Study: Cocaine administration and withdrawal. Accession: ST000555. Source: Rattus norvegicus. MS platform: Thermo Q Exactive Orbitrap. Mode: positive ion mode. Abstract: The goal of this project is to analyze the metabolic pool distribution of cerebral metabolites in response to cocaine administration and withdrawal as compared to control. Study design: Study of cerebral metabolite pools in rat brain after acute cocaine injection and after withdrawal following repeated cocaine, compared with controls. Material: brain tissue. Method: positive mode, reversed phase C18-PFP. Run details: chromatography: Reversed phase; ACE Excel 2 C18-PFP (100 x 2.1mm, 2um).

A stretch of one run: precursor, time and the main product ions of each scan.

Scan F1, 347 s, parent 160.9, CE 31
mass | intensity
--- | ---
118.1 | 3
129.0 | 100
142.1 | 3
143.0 | 8
144.1 | 2

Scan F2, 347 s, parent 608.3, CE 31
mass | intensity
--- | ---
309.4 | 3
547.3 | 2
551.3 | 3
558.6 | 4
559.4 | 13
574.3 | 2
575.4 | 6
576.5 | 3
577.4 | 4
589.2 | 6
590.3 | 51
591.2 | 100

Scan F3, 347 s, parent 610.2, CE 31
mass | intensity
--- | ---
221.2 | 4
267.1 | 16
281.1 | 10
355.0 | 80
356.1 | 7
371.0 | 5
560.5 | 4
576.7 | 3
577.5 | 2
591.2 | 96
592.2 | 100
593.3 | 6

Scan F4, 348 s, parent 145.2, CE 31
mass | intensity
--- | ---
85.1 | 100
86.1 | 7
99.0 | 4
103.1 | 6
127.0 | 51

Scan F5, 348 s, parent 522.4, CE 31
mass | intensity
--- | ---
177.0 | 5
179.2 | 3
184.2 | 3
194.9 | 4
216.3 | 8
216.9 | 7
265.3 | 3
283.1 | 6
285.1 | 20
288.9 | 59
325.2 | 3
360.0 | 5
361.0 | 18
391.3 | 4
395.3 | 5
409.3 | 3
432.9 | 14
447.3 | 6
459.3 | 4
461.1 | 12
471.0 | 3
475.3 | 4
477.2 | 6
478.4 | 8
479.4 | 4
485.3 | 5
486.5 | 6
489.3 | 50
490.3 | 20
491.4 | 6
493.1 | 9
495.2 | 11
503.4 | 29
504.4 | 41
505.1 | 100
506.9 | 3

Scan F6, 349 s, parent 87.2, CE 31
mass | intensity
--- | ---
55.1 | 100
57.2 | 9
69.1 | 66

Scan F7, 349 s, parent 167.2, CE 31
mass | intensity
--- | ---
107.3 | 3
120.1 | 17
121.2 | 4
125.2 | 2
135.0 | 100
136.0 | 3
139.1 | 2
148.3 | 2
149.1 | 13
153.0 | 3
166.9 | 3

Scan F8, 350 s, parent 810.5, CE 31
mass | intensity
--- | ---
288.9 | 100
359.5 | 3
360.9 | 39
430.8 | 2
431.5 | 4
432.4 | 21
433.1 | 29
503.3 | 4
504.6 | 34
505.2 | 15
551.4 | 8
552.3 | 18
553.4 | 4
575.0 | 3
576.3 | 10
577.0 | 23
648.3 | 9
649.0 | 16
720.3 | 3
721.0 | 16
748.6 | 3
749.4 | 11
750.6 | 6
751.4 | 3
791.2 | 2
792.3 | 16
793.1 | 60

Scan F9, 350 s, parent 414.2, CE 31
mass | intensity
--- | ---
171.0 | 4
189.0 | 9
255.1 | 4
295.2 | 30
299.3 | 3
301.1 | 100
302.2 | 15
311.1 | 6
313.2 | 6
321.3 | 4
327.1 | 5
337.1 | 4
339.2 | 4
345.4 | 5
353.1 | 10
354.1 | 7
355.2 | 6
357.4 | 5
359.1 | 4
363.2 | 5
367.2 | 6
369.3 | 17
370.6 | 4
371.2 | 39
381.2 | 29
382.2 | 11
383.2 | 5
384.0 | 6
385.1 | 16
387.1 | 9
388.7 | 4
389.3 | 8
395.2 | 20
396.2 | 10
397.1 | 6
399.2 | 4

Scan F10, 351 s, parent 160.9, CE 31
mass | intensity
--- | ---
117.1 | 3
118.2 | 2
128.0 | 7
129.1 | 100
133.1 | 3
142.1 | 6
143.0 | 15
144.1 | 6

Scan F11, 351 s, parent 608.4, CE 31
mass | intensity
--- | ---
325.3 | 12
326.4 | 2
547.4 | 3
558.2 | 2
559.0 | 3
559.7 | 9
575.3 | 7
590.3 | 25
591.2 | 100

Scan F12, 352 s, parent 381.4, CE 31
mass | intensity
--- | ---
145.3 | 7
151.0 | 15
155.2 | 7
177.5 | 6
203.3 | 8
217.5 | 6
218.8 | 7
239.1 | 7
241.3 | 5
248.0 | 9
251.5 | 24
267.3 | 6
278.3 | 10
285.3 | 7
289.2 | 14
290.8 | 11
293.1 | 6
300.1 | 7
317.3 | 7
319.3 | 10
320.8 | 7
321.4 | 18
323.8 | 6
325.3 | 17
329.1 | 8
331.7 | 14
334.3 | 9
336.5 | 17
345.2 | 44
348.3 | 100
349.4 | 92
351.3 | 6
363.2 | 60
364.1 | 35
365.4 | 10
371.6 | 6

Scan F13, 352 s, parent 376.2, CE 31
mass | intensity
--- | ---
123.2 | 6
135.2 | 23
153.1 | 27
203.5 | 8
209.1 | 9
232.1 | 6
235.3 | 8
236.6 | 11
251.0 | 9
257.2 | 8
265.3 | 40
278.3 | 11
280.0 | 11
291.3 | 15
292.3 | 6
299.2 | 12
301.7 | 11
305.1 | 15
309.4 | 7
315.1 | 25
320.2 | 6
321.4 | 7
327.9 | 13
330.4 | 12
334.9 | 21
341.2 | 8
343.2 | 17
344.1 | 12
345.1 | 32
347.0 | 13
349.4 | 10
355.4 | 8
357.3 | 31
359.1 | 100
361.0 | 7
365.8 | 10

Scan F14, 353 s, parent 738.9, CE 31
mass | intensity
--- | ---
289.0 | 41
345.2 | 31
346.2 | 11
347.3 | 36
349.0 | 24
361.0 | 23
429.2 | 21
432.9 | 28
443.4 | 14
455.1 | 15
473.3 | 42
475.3 | 11
505.0 | 24
559.3 | 16
577.2 | 17
597.5 | 100
609.3 | 18
662.8 | 11
665.5 | 18
671.7 | 19
675.7 | 11
676.8 | 23
677.6 | 15
679.7 | 12
689.0 | 12
691.5 | 16
692.6 | 11
693.4 | 30
695.3 | 26
705.6 | 52
706.6 | 42
707.5 | 26
711.6 | 14
719.4 | 64
720.5 | 78
721.4 | 49

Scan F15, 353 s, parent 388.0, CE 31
mass | intensity
--- | ---
177.2 | 6
231.2 | 6
241.3 | 6
254.5 | 8
257.1 | 7
289.4 | 7
296.4 | 17
299.2 | 8
302.2 | 7
304.2 | 10
305.3 | 7
306.3 | 6
315.2 | 8
323.3 | 6
325.1 | 6
327.0 | 50
328.0 | 7
332.3 | 6
337.4 | 12
341.2 | 25
342.1 | 10
342.9 | 14
345.1 | 14
355.1 | 71
356.2 | 21
357.2 | 18
359.1 | 68
361.1 | 15
369.3 | 100
370.2 | 37
371.2 | 90
372.2 | 8
374.9 | 7
376.5 | 8
377.2 | 10
379.0 | 7

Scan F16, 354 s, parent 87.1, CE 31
mass | intensity
--- | ---
55.1 | 100
57.1 | 9
69.1 | 64

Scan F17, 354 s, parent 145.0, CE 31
mass | intensity
--- | ---
85.1 | 100
86.1 | 7
99.1 | 4
101.1 | 3
103.1 | 5
126.1 | 3
127.1 | 55

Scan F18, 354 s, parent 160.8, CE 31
mass | intensity
--- | ---
128.1 | 6
129.0 | 100
142.1 | 3
143.1 | 7
144.1 | 3

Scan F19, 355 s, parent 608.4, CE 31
mass | intensity
--- | ---
335.4 | 2
336.7 | 2
337.4 | 6
547.0 | 4
549.3 | 8
558.6 | 4
559.5 | 9
575.2 | 8
576.4 | 5
577.3 | 4
588.9 | 5
590.1 | 39
591.2 | 100
592.8 | 3

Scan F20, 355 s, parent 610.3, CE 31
mass | intensity
--- | ---
267.0 | 2
311.4 | 9
339.3 | 12
355.0 | 9
549.3 | 4
559.5 | 3
560.4 | 6
561.4 | 2
575.5 | 10
577.3 | 6
578.5 | 2
590.6 | 7
591.4 | 81
592.3 | 100
593.3 | 30

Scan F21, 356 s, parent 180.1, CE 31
mass | intensity
--- | ---
109.2 | 3
116.1 | 27
121.2 | 3
123.2 | 4
132.1 | 13
133.1 | 83
134.1 | 93
135.1 | 23
136.0 | 3
137.1 | 4
138.2 | 13
144.4 | 4
145.1 | 7
146.9 | 9
147.9 | 6
149.0 | 4
151.0 | 21
152.2 | 6
153.0 | 2
161.1 | 14
162.2 | 34
163.1 | 100
164.3 | 2

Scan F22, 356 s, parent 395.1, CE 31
mass | intensity
--- | ---
153.1 | 100
264.3 | 7
264.9 | 16

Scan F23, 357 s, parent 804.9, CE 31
mass | intensity
--- | ---
243.1 | 28
365.2 | 17
388.3 | 17
391.3 | 17
409.7 | 33
521.3 | 23
523.9 | 32
582.8 | 23
587.3 | 26
605.7 | 24
636.0 | 28
641.1 | 17
651.5 | 35
673.5 | 25
681.4 | 21
687.7 | 36
688.8 | 26
694.8 | 17
713.0 | 25
729.9 | 47
743.2 | 26
744.1 | 39
745.0 | 41
757.7 | 24
759.1 | 64
760.3 | 35
761.4 | 26
769.8 | 38
771.3 | 40
772.5 | 18
773.5 | 58
784.4 | 22
785.2 | 98
786.2 | 54
787.7 | 100
803.0 | 40

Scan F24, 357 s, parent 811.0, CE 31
mass | intensity
--- | ---
417.3 | 100

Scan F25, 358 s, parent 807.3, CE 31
mass | intensity
--- | ---
264.3 | 100
265.3 | 26
463.8 | 20
507.1 | 17
523.6 | 14
524.3 | 14
537.2 | 14
587.3 | 23
594.8 | 26
614.4 | 12
626.4 | 28
627.6 | 13
628.5 | 13
644.7 | 29
645.3 | 16
648.6 | 15
651.3 | 26
661.2 | 60
663.5 | 37
664.4 | 12
671.1 | 24
683.7 | 27
701.9 | 13
709.8 | 12
718.9 | 21
724.3 | 16
729.7 | 12
739.6 | 15
748.6 | 22
769.8 | 11
774.5 | 22
776.0 | 22
778.3 | 17
789.0 | 12
790.3 | 23
805.8 | 41

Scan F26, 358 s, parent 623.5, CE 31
mass | intensity
--- | ---
314.1 | 6
370.0 | 16
370.7 | 5
425.7 | 9
426.3 | 100
427.6 | 2
475.2 | 4
514.9 | 2
587.1 | 5

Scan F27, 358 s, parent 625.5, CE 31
mass | intensity
--- | ---
314.3 | 4
315.3 | 5
316.2 | 2
370.5 | 13
371.4 | 17
372.3 | 8
426.6 | 74
427.4 | 100
428.3 | 42
429.6 | 2
477.1 | 2
589.3 | 3
591.2 | 2

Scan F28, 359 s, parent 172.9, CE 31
mass | intensity
--- | ---
141.0 | 100

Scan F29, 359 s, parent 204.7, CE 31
mass | intensity
--- | ---
84.1 | 4
122.2 | 6
126.1 | 3
145.0 | 5
149.1 | 7
154.1 | 7
157.4 | 4
158.3 | 6
159.1 | 5
160.0 | 28
161.0 | 100
162.3 | 5
163.1 | 6
169.2 | 8
170.1 | 16
172.1 | 18
173.0 | 14
175.1 | 3
176.3 | 6
177.1 | 5
179.0 | 11
186.1 | 37
187.1 | 69
188.0 | 5
205.1 | 2

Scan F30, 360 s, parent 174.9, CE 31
mass | intensity
--- | ---
143.0 | 100

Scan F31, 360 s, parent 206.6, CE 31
mass | intensity
--- | ---
84.2 | 10
85.1 | 6
100.1 | 6
105.1 | 5
133.3 | 10
134.3 | 7
135.2 | 7
136.3 | 5
147.2 | 13
149.0 | 12
150.1 | 7
151.1 | 14
156.2 | 5
160.1 | 9
161.2 | 27
162.1 | 37
163.1 | 65
164.2 | 6
165.0 | 9
170.0 | 10
171.0 | 10
173.9 | 100
175.0 | 56
176.1 | 5
177.0 | 44
178.3 | 16
179.2 | 100
188.1 | 41
189.2 | 47
190.1 | 6
191.3 | 16
192.0 | 22
193.1 | 7
195.1 | 6
197.2 | 8
198.5 | 10

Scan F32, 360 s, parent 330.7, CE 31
mass | intensity
--- | ---
297.7 | 31
298.8 | 100
315.7 | 5
316.6 | 7

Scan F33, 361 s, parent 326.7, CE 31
mass | intensity
--- | ---
281.0 | 7
294.8 | 100
312.7 | 9

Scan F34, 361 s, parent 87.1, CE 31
mass | intensity
--- | ---
55.1 | 100
57.2 | 10
69.1 | 55

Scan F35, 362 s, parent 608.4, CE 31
mass | intensity
--- | ---
559.4 | 10
589.2 | 4
591.1 | 100

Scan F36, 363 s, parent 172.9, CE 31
mass | intensity
--- | ---
141.1 | 100

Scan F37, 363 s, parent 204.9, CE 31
mass | intensity
--- | ---
84.0 | 6
122.2 | 3
126.1 | 3
129.2 | 3
145.1 | 7
149.1 | 4
154.1 | 4
157.3 | 2
158.1 | 2
159.1 | 5
160.0 | 6
161.0 | 80
162.0 | 2
163.1 | 2
169.2 | 11
170.1 | 36
172.1 | 7
173.0 | 7
175.1 | 2
176.0 | 2
177.1 | 4
179.1 | 17
186.1 | 35
187.1 | 100
188.1 | 4

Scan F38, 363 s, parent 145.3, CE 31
mass | intensity
--- | ---
85.1 | 100
86.2 | 7
101.1 | 6
103.1 | 6
127.1 | 47

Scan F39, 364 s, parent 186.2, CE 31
mass | intensity
--- | ---
71.1 | 2
85.2 | 3
97.2 | 3
109.4 | 8
110.1 | 100
111.1 | 10
114.1 | 3
116.1 | 2
122.2 | 3
123.2 | 14
125.1 | 4
126.1 | 12
127.2 | 5
129.2 | 2
139.0 | 7
140.2 | 7
141.1 | 5
142.1 | 5
143.1 | 9
144.2 | 2
149.4 | 8
150.6 | 6
151.2 | 8
153.0 | 21
154.1 | 13
155.1 | 8
157.1 | 12
158.2 | 4
159.1 | 3
167.1 | 68
168.3 | 40
169.0 | 61
186.2 | 2

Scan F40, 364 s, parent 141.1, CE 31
mass | intensity
--- | ---
58.1 | 5
84.1 | 94
85.1 | 23
95.0 | 2
97.0 | 37
98.1 | 2
109.0 | 100
123.1 | 6
127.1 | 22
141.1 | 7
